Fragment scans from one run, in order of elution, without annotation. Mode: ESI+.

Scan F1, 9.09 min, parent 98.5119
(86.984 0.21)
(87.003 0.74)
(96.010 1.00)
(97.008 0.38)

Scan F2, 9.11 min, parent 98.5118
(74.940 0.25)
(77.999 0.47)
(87.003 0.75)
(87.999 0.11)
(96.009 1.00)
(97.011 0.25)

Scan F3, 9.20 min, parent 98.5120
(77.998 0.34)
(87.004 0.83)
(96.011 1.00)
(97.008 0.36)

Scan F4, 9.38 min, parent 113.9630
(90.947 0.37)
(98.900 0.09)
(113.966 1.00)

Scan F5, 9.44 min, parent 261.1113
(85.045 0.11)
(89.054 0.13)
(111.117 0.10)
(120.092 0.14)
(130.131 0.11)
(139.069 0.12)
(147.137 0.21)
(148.143 0.11)
(154.008 0.13)
(168.931 0.11)
(213.007 0.10)
(220.935 0.17)
(256.884 0.11)
(261.111 1.00)

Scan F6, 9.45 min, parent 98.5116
(78.003 0.74)
(82.062 0.44)
(87.001 0.63)
(88.021 0.51)
(95.015 0.60)
(96.011 1.00)

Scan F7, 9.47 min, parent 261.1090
(107.088 0.06)
(148.143 0.11)
(197.009 0.12)
(208.967 0.09)
(215.002 0.09)
(244.067 0.10)
(244.112 0.07)
(259.123 0.07)
(261.109 1.00)

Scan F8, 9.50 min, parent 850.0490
(181.962 0.05)
(232.091 0.06)
(243.224 0.06)
(263.240 0.06)
(303.140 0.08)
(460.995 0.06)
(555.447 0.07)
(675.995 0.21)
(732.069 0.06)
(747.644 0.06)
(804.230 0.06)
(808.000 1.00)
(808.997 0.11)
(850.047 0.75)

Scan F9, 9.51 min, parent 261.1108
(82.946 0.11)
(111.114 0.10)
(129.123 0.11)
(147.139 0.67)
(152.984 0.13)
(153.029 0.12)
(188.127 0.09)
(193.036 0.13)
(201.154 0.13)
(219.162 0.10)
(221.125 0.15)
(245.050 0.13)
(259.208 0.16)
(261.107 1.00)

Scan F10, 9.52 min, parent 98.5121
(79.005 0.28)
(86.002 0.30)
(87.003 1.00)
(96.010 0.27)
(97.009 0.23)

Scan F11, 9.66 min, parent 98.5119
(87.004 1.00)
(88.003 0.14)
(88.025 0.25)
(96.008 0.50)

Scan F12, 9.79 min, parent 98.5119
(76.026 1.00)
(88.006 0.47)
(88.024 0.75)
(90.949 0.90)
(95.014 0.53)
(96.008 0.67)

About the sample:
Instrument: maXis
Run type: blank
Data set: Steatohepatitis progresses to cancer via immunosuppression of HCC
